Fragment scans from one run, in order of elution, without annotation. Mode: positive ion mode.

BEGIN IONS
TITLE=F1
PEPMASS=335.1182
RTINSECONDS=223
230.072 100
105.035 90
215.025 58
285.067 50
197.014 39
267.056 38
179.003 22
163.029 21
149.061 20
181.040 15
207.056 15
225.066 10
160.993 9
145.019 8
106.038 7
249.045 6
286.070 6
268.059 5
END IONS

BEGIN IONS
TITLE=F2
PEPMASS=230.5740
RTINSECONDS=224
105.035 100
215.025 79
197.014 54
149.061 49
179.003 34
160.993 14
95.050 13
77.040 8
106.039 8
150.065 7
216.029 6
163.030 6
198.018 5
119.003 4
181.039 4
117.002 3
100.992 3
145.018 3
END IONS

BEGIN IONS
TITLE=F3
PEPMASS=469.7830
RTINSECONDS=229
89.061 100
133.088 89
467.265 69
177.114 42
261.112 32
468.273 28
144.078 26
233.076 24
447.238 22
251.084 20
275.085 18
240.116 14
221.139 14
166.091 14
277.098 13
218.102 12
149.061 12
124.084 11
END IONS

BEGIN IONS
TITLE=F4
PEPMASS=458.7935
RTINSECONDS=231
233.080 100
249.152 30
149.061 16
133.087 14
234.085 11
267.054 11
149.097 11
105.035 10
285.064 9
109.067 9
456.242 9
151.076 8
261.108 8
263.085 8
167.070 8
247.091 8
251.127 7
155.104 7
END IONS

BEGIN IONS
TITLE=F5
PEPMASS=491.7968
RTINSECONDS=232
133.087 100
89.061 81
177.111 51
144.080 29
489.270 20
262.126 19
469.252 18
124.082 18
233.080 18
240.113 17
277.104 16
283.158 16
251.085 14
279.141 14
490.273 13
249.141 13
285.067 12
221.139 12
END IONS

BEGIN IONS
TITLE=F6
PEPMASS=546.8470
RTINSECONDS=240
337.107 100
133.087 24
338.111 19
89.061 18
233.080 17
177.113 10
144.078 4
545.294 4
124.081 4
335.182 4
339.116 3
80.055 3
155.102 2
365.138 2
87.046 2
149.062 2
337.165 2
544.262 2
END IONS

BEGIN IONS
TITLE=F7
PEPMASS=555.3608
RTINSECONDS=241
133.087 100
277.098 72
89.061 52
177.113 51
553.334 47
259.087 31
149.061 30
181.051 19
553.225 18
552.292 18
144.079 18
124.082 18
535.317 16
357.135 16
337.109 14
188.105 14
261.102 14
278.099 13
END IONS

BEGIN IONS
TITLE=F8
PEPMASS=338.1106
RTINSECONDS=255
336.190 100
335.186 31
338.113 21
289.103 18
271.087 14
247.087 12
135.079 11
149.064 11
197.015 8
133.064 8
253.083 8
117.070 8
215.027 8
169.085 8
285.067 8
123.079 7
121.102 7
151.079 7
END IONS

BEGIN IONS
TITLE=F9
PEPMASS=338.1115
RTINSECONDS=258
336.189 100
335.187 49
338.115 18
105.036 14
125.098 12
107.086 9
215.025 9
131.087 9
147.116 7
197.014 7
145.098 6
179.000 6
121.066 6
319.245 6
95.051 6
321.184 6
187.076 5
211.103 5
END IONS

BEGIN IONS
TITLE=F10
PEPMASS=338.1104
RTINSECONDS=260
336.189 100
335.186 54
338.112 9
215.023 8
95.051 7
107.088 5
95.087 5
149.097 5
105.072 4
137.097 4
151.078 4
222.152 4
153.091 4
149.015 4
285.067 4
97.064 3
321.253 3
79.054 3
END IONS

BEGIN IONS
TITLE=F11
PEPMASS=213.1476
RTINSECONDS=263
105.035 100
149.061 39
106.038 13
95.050 9
77.040 7
150.064 6
105.070 3
121.065 2
91.054 2
93.070 2
107.086 2
137.099 2
135.119 2
133.102 2
81.073 1
166.121 1
107.042 1
97.065 1
END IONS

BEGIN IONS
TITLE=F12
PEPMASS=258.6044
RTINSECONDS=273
105.035 100
215.024 48
163.076 33
197.013 33
179.003 21
160.992 8
106.038 7
164.079 5
95.051 4
211.029 4
216.028 3
233.035 3
198.017 3
229.039 3
77.041 2
133.018 2
193.020 2
191.058 2
END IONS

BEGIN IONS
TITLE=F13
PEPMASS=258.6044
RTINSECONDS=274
105.035 100
215.024 52
197.013 37
163.076 35
179.003 25
106.038 12
160.991 10
95.050 6
164.081 4
216.027 4
233.035 4
198.015 3
77.040 3
209.071 3
229.039 3
211.028 2
180.004 2
115.006 2
END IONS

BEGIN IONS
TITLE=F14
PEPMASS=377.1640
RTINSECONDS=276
258.103 100
215.024 65
295.087 48
197.013 39
197.085 24
313.097 23
179.003 22
105.035 18
206.089 13
191.060 11
277.077 10
160.993 10
209.069 10
145.071 8
259.106 6
216.027 6
296.091 6
255.056 4
END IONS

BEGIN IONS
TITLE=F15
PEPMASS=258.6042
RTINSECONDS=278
215.024 100
105.034 100
197.013 67
179.002 40
163.076 40
160.992 17
106.038 8
216.027 8
164.079 6
198.015 5
233.034 5
95.050 4
191.059 4
131.002 4
180.007 3
112.992 3
209.071 3
189.043 3
END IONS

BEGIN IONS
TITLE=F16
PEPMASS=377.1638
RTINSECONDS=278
258.103 100
215.024 67
295.087 52
197.014 44
313.097 28
105.035 24
179.002 22
197.084 22
206.089 14
209.069 11
191.060 11
145.071 11
277.076 10
160.992 10
296.090 8
216.027 6
255.054 5
259.106 5
END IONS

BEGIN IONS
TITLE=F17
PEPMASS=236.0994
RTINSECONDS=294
105.034 100
163.076 27
227.059 12
189.044 10
171.032 9
209.049 7
95.049 7
131.002 5
201.039 4
91.056 4
193.038 4
231.054 3
207.051 3
199.063 3
149.012 3
175.027 3
217.074 3
215.021 3
END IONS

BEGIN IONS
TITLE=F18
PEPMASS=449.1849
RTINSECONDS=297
204.043 100
278.138 84
449.185 79
124.087 59
150.055 49
216.138 45
134.060 37
218.153 24
225.113 21
104.050 19
326.107 17
186.033 14
162.128 13
217.143 13
99.081 11
146.061 11
279.142 11
120.080 11
END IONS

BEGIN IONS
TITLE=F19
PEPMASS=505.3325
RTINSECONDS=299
505.334 100
227.127 27
503.301 15
245.137 15
503.263 14
283.152 11
267.159 8
181.119 8
233.076 7
285.100 7
125.098 6
191.105 6
471.261 5
453.248 5
261.111 4
189.113 4
149.058 4
301.163 4
END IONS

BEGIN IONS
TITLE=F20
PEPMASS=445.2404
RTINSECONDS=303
149.060 100
333.092 19
227.128 18
239.128 17
233.076 16
259.154 15
203.129 15
245.137 14
241.143 12
125.097 12
137.096 12
105.035 11
189.111 9
159.064 9
445.238 8
121.100 8
97.102 7
443.281 7
END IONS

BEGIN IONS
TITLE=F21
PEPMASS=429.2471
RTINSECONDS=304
149.060 100
105.034 25
125.095 13
139.113 12
121.102 9
149.097 9
150.064 9
145.049 9
151.110 8
427.262 8
215.026 7
165.088 7
227.124 6
193.085 6
159.065 6
141.091 6
377.268 6
163.111 6
END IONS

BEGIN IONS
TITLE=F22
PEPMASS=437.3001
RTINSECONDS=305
435.270 100
437.300 34
123.055 22
141.066 20
249.147 8
124.085 5
204.043 5
139.111 4
419.288 3
125.096 3
417.262 3
246.148 3
95.060 3
107.084 2
215.022 2
434.235 2
119.086 2
153.128 2
END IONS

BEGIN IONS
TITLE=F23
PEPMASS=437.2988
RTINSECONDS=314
437.299 100
123.054 69
141.065 57
435.269 39
419.290 13
141.126 7
124.057 5
142.069 4
139.049 4
434.325 3
81.045 3
123.080 2
95.060 2
420.294 2
435.328 2
71.086 1
434.272 1
149.058 1
END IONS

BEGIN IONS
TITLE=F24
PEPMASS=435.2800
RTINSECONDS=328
139.049 100
435.278 55
433.251 13
121.038 11
140.052 6
141.126 5
417.272 5
111.079 4
83.086 3
175.095 3
418.274 3
81.071 2
93.070 2
157.087 2
125.096 2
149.059 2
349.167 2
149.130 2
END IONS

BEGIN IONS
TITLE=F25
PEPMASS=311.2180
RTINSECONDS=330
149.058 100
105.033 44
119.048 13
133.100 10
91.054 9
135.115 9
107.085 9
95.085 7
149.094 7
119.084 7
121.098 7
123.080 7
147.044 7
275.198 7
131.084 6
145.100 6
135.080 6
151.110 6
END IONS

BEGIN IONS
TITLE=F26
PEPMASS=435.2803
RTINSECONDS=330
433.251 100
139.048 71
137.045 25
121.063 12
121.102 10
109.102 9
417.276 8
140.053 7
138.047 7
141.127 7
125.094 7
135.116 6
245.073 6
371.206 6
97.099 6
225.109 6
227.124 6
432.243 5
END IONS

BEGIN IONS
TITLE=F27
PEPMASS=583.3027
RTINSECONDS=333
583.304 100
395.199 16
581.320 15
337.102 11
267.154 11
409.213 8
211.089 7
125.096 6
580.345 6
227.125 5
580.322 5
189.113 5
153.089 5
245.137 4
263.076 4
423.195 4
396.201 4
437.206 3
END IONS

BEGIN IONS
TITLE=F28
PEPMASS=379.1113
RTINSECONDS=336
379.110 100
149.058 16
377.227 14
105.035 13
151.110 10
215.129 10
147.114 8
193.118 8
105.069 7
95.083 7
107.084 7
215.028 6
109.065 6
97.098 6
149.095 5
107.047 5
217.074 5
163.111 5
END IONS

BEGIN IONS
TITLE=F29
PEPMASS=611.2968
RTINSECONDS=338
611.297 100
423.194 17
437.209 9
211.091 5
227.125 5
424.194 4
609.331 3
197.075 3
438.211 2
125.094 2
213.108 2
337.099 1
189.110 1
228.129 1
609.239 1
415.231 1
171.097 1
153.089 1
END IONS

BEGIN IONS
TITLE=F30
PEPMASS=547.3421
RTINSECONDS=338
337.100 100
545.340 37
125.095 32
387.236 26
338.103 25
233.076 22
189.111 20
545.265 17
227.125 15
217.139 15
97.101 13
388.235 13
335.216 13
359.238 12
245.135 12
107.084 11
171.100 11
369.222 10
END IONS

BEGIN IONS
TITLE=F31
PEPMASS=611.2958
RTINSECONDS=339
611.297 100
423.195 18
437.209 11
211.090 7
227.125 5
424.197 4
609.317 4
401.210 3
337.098 2
197.077 2
213.108 2
125.094 2
189.111 2
438.214 2
425.197 1
609.264 1
608.349 1
441.193 1
END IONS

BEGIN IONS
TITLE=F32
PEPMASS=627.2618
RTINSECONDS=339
627.261 100
227.125 52
439.157 47
457.167 39
624.027 30
263.076 22
453.174 22
625.317 19
213.110 15
471.188 14
624.301 12
458.171 12
301.093 12
249.062 10
415.155 10
401.141 8
625.237 8
565.218 8
END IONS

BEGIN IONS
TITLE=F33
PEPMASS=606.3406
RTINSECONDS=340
227.124 100
365.129 87
401.214 51
337.101 44
213.109 42
383.199 37
397.216 34
189.108 32
603.356 31
125.095 29
261.105 29
415.225 26
571.305 26
245.135 24
366.135 22
157.083 19
553.296 19
171.098 19
END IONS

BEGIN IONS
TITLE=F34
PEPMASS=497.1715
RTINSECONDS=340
497.172 100
233.075 34
381.089 31
382.092 7
234.078 5
261.107 2
305.096 2
383.097 1
495.283 1
157.082 1
149.060 1
285.064 1
495.371 1
495.327 1
375.137 1
235.083 1
END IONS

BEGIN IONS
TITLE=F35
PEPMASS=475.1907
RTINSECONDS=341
149.058 100
105.033 16
150.061 9
163.072 7
429.329 5
149.024 5
193.082 5
361.117 5
257.095 5
473.292 4
245.066 3
473.241 3
117.088 3
151.105 2
97.102 2
149.095 2
261.108 2
133.099 2
END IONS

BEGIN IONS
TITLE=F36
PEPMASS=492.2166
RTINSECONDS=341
149.058 100
381.090 24
233.074 22
105.032 13
150.062 9
193.083 7
163.073 3
490.280 3
149.024 3
489.245 3
193.044 2
489.281 2
261.102 2
194.085 2
151.065 2
151.110 1
161.131 1
277.065 1
END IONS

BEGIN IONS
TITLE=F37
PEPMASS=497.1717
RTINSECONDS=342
497.172 100
381.090 24
233.075 23
277.065 14
129.051 6
382.094 5
261.106 3
234.077 3
278.068 3
375.135 2
105.034 1
163.073 1
149.059 1
305.092 1
495.307 1
383.091 1
262.107 1
409.120 1
END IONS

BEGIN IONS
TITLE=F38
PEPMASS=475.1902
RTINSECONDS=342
149.058 100
163.074 72
105.032 37
355.166 17
149.022 15
150.060 12
473.297 12
415.182 11
257.095 10
473.243 10
161.033 9
361.121 8
233.073 6
193.082 6
223.090 5
245.063 5
429.337 5
149.093 5
END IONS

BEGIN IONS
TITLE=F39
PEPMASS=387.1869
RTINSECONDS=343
175.014 100
331.126 61
231.075 14
275.064 14
119.047 12
332.129 9
105.070 9
176.017 9
147.115 8
193.024 7
227.043 7
293.206 7
387.187 5
133.099 5
105.034 4
109.099 3
101.058 3
125.096 2
END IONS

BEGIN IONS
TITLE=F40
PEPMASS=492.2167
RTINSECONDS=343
149.058 100
163.073 81
105.032 31
149.022 29
277.066 26
381.087 24
233.076 22
489.280 12
164.078 9
490.269 9
129.051 9
375.133 7
150.027 7
125.093 7
295.116 6
89.060 5
139.073 5
490.311 5
END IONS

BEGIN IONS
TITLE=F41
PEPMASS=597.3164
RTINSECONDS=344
597.316 100
409.213 20
595.336 13
437.209 7
211.091 6
410.217 6
227.124 6
387.231 4
189.108 3
125.094 3
438.213 2
369.188 2
171.097 2
415.229 1
337.101 1
285.113 1
228.129 1
594.323 1
END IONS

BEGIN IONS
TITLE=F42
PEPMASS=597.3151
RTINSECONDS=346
597.318 100
595.336 41
409.212 18
227.124 8
437.213 7
125.095 7
211.092 4
183.095 4
189.110 4
337.099 4
594.323 4
387.227 4
167.103 3
389.163 3
241.135 3
373.149 3
351.183 3
410.220 3
END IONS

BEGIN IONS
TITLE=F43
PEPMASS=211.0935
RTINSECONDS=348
105.032 100
149.057 51
95.049 14
106.035 8
201.044 4
150.062 3
77.038 3
152.083 3
END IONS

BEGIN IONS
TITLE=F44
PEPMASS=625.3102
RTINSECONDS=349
622.020 100
625.310 79
623.022 26
437.208 20
539.996 11
211.090 6
438.212 5
227.124 4
477.981 4
558.006 4
475.987 3
393.964 2
455.981 2
540.999 2
331.948 2
415.226 2
415.967 2
125.095 2
END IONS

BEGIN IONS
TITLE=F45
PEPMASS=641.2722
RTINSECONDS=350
641.275 100
453.172 86
227.124 65
471.183 41
263.075 29
454.175 20
415.156 13
245.065 11
472.185 11
301.092 9
639.329 8
228.127 7
337.098 5
227.057 5
189.109 4
455.180 4
397.146 4
331.182 3
END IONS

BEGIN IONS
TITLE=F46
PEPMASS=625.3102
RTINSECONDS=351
622.019 100
625.309 38
623.022 25
539.998 11
437.207 10
477.981 5
558.005 3
211.091 3
475.986 3
393.965 3
455.983 3
438.211 2
541.001 2
413.970 2
415.966 2
310.171 2
227.125 2
331.946 1
END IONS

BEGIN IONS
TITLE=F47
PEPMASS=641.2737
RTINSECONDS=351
641.273 100
227.124 72
453.172 68
335.215 63
471.181 30
263.075 26
639.351 20
337.099 19
639.325 18
454.176 17
331.183 15
415.163 14
472.185 12
149.057 12
245.064 11
125.093 11
295.219 10
336.221 10
END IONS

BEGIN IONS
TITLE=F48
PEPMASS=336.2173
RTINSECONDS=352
336.216 100
149.056 59
259.162 58
105.033 45
294.241 44
215.019 36
121.098 34
197.008 34
334.200 34
247.084 30
178.998 27
81.071 24
231.086 22
79.053 22
277.213 22
193.083 20
285.103 20
END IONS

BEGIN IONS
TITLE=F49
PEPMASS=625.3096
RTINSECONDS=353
622.018 100
623.022 25
539.997 12
625.310 5
477.982 5
558.008 4
475.984 3
393.965 2
455.980 2
541.001 2
413.971 2
310.173 1
415.966 1
437.211 1
351.955 1
289.941 1
331.946 1
457.974 1
END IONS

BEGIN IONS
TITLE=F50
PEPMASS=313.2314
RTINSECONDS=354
149.057 100
105.032 35
147.114 10
179.140 9
295.221 8
81.069 8
277.212 7
150.060 7
95.085 7
107.084 6
165.125 4
119.084 4
93.068 4
123.115 4
121.100 4
109.099 4
105.067 4
91.052 3
END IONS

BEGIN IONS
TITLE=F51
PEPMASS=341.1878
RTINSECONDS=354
163.073 100
105.032 99
341.187 62
285.124 19
106.034 11
259.167 10
109.099 8
149.057 7
93.068 7
269.132 7
339.105 7
164.075 7
123.115 6
141.089 6
123.078 5
121.062 5
95.085 5
163.110 5
END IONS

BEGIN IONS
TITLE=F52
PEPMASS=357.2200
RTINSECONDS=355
163.073 100
105.032 86
121.026 79
179.066 58
355.273 20
111.079 15
133.064 14
83.085 14
157.083 12
357.217 11
133.099 10
164.078 10
137.093 10
95.083 9
97.063 8
149.059 7
95.049 7
109.100 6
END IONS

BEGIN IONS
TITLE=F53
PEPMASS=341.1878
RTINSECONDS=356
105.032 100
163.072 93
341.187 36
164.078 9
133.101 8
105.068 7
106.036 6
109.099 6
107.084 6
151.073 6
240.231 5
151.110 5
339.102 5
247.086 5
339.223 5
149.129 5
95.087 5
137.092 5
END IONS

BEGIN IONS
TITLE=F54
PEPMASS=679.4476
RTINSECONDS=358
679.449 100
365.129 42
337.100 21
367.203 19
366.134 10
365.222 9
335.214 8
365.184 5
338.103 4
368.208 4
677.361 3
677.427 3
363.114 3
336.218 2
367.145 2
333.197 2
366.221 1
211.089 1
END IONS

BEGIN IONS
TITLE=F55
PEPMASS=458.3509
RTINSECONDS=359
159.074 100
423.314 24
113.069 19
265.247 11
115.084 7
247.238 7
424.317 7
135.115 7
149.057 7
160.077 6
121.099 5
114.052 5
109.100 4
334.092 3
105.032 3
149.131 3
176.100 3
95.083 2
END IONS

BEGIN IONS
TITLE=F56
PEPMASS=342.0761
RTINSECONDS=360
105.032 100
149.057 61
238.994 21
283.022 19
150.982 18
212.981 17
163.072 13
168.991 9
195.006 9
106.037 7
150.061 7
265.009 7
95.047 7
230.991 6
194.970 5
176.997 5
109.100 4
284.023 4
END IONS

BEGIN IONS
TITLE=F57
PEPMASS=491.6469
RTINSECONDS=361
334.091 100
149.057 61
105.032 39
475.098 29
371.073 12
335.093 12
215.019 10
389.084 9
476.102 9
285.060 8
197.009 7
150.060 6
267.049 6
178.998 4
106.035 4
345.059 3
273.072 3
372.077 3
END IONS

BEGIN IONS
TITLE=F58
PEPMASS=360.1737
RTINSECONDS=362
149.057 100
105.032 26
150.060 11
201.143 7
127.109 5
217.139 3
163.072 3
343.242 3
106.034 3
125.094 2
107.083 2
151.067 2
97.100 2
109.101 2
218.144 1
83.084 1
81.070 1
END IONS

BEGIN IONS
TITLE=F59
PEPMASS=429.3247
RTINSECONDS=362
130.048 100
147.074 38
129.063 21
84.044 14
131.051 6
265.247 6
101.069 5
83.060 4
282.274 4
135.114 4
121.099 3
247.237 3
149.056 3
149.130 2
148.076 2
95.084 2
102.053 2
411.314 2
END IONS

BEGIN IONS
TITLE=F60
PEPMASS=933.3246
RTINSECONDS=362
619.214 100
620.217 36
621.216 10
637.225 10
469.038 9
638.226 4
622.219 2
470.041 2
451.031 2
623.207 2
660.240 1
END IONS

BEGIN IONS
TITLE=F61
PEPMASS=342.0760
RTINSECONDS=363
105.032 100
149.057 65
283.021 21
150.981 19
212.981 18
238.995 17
195.007 12
163.073 11
106.035 10
168.992 8
265.010 6
95.048 6
230.990 5
150.060 5
284.025 5
176.996 4
77.038 4
194.970 4
END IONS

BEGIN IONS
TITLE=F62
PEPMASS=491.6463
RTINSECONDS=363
334.090 100
149.057 66
105.032 45
475.097 31
371.073 13
335.093 12
215.018 11
285.058 10
389.082 10
476.100 9
197.008 8
150.060 7
267.048 7
178.998 5
106.035 4
345.057 3
273.071 3
372.076 3
END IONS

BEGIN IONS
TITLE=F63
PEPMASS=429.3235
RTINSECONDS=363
130.047 100
147.074 41
129.063 23
84.043 16
149.057 9
265.247 6
131.051 5
247.237 5
282.272 4
426.155 4
101.069 4
121.098 4
135.114 4
83.060 3
148.076 3
105.031 3
149.129 2
427.155 2
END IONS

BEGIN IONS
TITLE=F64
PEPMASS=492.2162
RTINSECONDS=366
334.090 100
149.056 70
105.031 42
475.096 26
371.074 13
373.217 11
285.058 11
215.018 11
335.093 11
389.082 10
476.101 7
355.208 7
326.156 7
150.060 6
267.049 6
197.008 6
106.034 4
335.163 3
END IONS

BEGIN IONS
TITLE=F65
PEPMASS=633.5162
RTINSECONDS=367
149.056 100
281.241 50
299.251 36
337.097 32
263.231 27
245.219 17
282.244 11
150.059 10
300.254 7
97.100 7
279.223 7
319.181 7
165.124 6
147.114 6
155.102 6
338.100 6
155.138 5
111.115 5
END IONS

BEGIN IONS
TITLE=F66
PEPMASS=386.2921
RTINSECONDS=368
159.073 100
113.068 44
160.077 13
115.084 9
95.084 8
70.064 6
227.122 6
114.050 6
137.130 6
245.131 5
109.100 5
125.092 5
228.230 5
233.073 5
369.266 5
105.030 4
81.069 4
97.100 3
END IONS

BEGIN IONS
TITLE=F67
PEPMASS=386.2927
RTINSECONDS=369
159.073 100
113.069 51
227.122 33
201.144 28
125.093 20
97.100 18
245.133 17
109.097 16
149.057 13
189.109 12
95.083 11
127.112 9
115.083 7
91.053 7
371.232 6
137.129 6
369.264 6
160.078 6
END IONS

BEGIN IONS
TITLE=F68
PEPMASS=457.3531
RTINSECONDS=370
175.104 100
112.073 78
70.065 12
129.099 12
176.107 9
116.068 7
115.084 6
113.077 6
439.342 5
157.093 4
379.323 3
421.333 3
158.079 2
440.347 2
380.310 2
177.110 1
98.058 1
END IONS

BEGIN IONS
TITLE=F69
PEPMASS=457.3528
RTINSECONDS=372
175.103 100
112.073 81
70.065 14
129.099 11
115.084 7
176.106 7
116.068 6
439.343 5
113.077 5
379.321 3
157.094 3
158.076 3
421.334 3
149.056 2
380.310 2
105.032 2
422.335 1
440.348 1
END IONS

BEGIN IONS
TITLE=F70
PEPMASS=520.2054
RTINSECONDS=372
149.056 100
184.069 44
150.060 11
105.031 11
193.081 7
337.119 4
185.072 2
99.042 2
333.086 2
517.297 1
124.997 1
293.095 1
271.068 1
403.126 1
194.084 1
END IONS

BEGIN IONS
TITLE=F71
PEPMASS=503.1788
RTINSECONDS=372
149.056 100
105.031 13
150.059 11
193.081 5
282.076 4
99.043 3
337.122 3
361.265 2
373.221 1
387.068 1
501.328 1
355.206 1
END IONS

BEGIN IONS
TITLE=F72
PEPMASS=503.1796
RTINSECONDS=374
149.056 100
105.031 16
150.061 11
501.325 6
163.071 6
361.264 5
501.275 5
193.082 4
373.216 4
267.046 3
282.074 3
119.083 2
137.094 2
151.110 2
109.063 2
355.208 2
95.084 2
501.236 2
END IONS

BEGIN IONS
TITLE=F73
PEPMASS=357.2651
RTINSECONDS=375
130.047 100
147.074 40
105.031 23
163.070 21
84.043 21
129.062 17
355.206 16
355.270 10
149.056 9
169.119 7
95.083 7
228.227 7
133.096 6
147.113 6
291.228 6
141.088 6
109.096 5
296.248 5
END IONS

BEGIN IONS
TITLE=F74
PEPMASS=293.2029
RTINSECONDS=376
151.108 100
293.203 64
95.046 29
197.005 12
152.109 10
215.015 8
81.033 8
149.091 8
163.109 7
165.122 7
81.070 6
119.083 5
249.059 5
95.084 5
131.082 5
91.052 5
79.054 5
133.096 4
END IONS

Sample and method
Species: Homo sapiens
MS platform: maXis
Preparation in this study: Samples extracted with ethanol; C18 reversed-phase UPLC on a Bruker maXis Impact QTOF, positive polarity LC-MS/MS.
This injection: material: oral cavity swab; method: C18 RP-UPLC maXis Impact positive mode; clinical group: healthy late preterm infant
Keywords: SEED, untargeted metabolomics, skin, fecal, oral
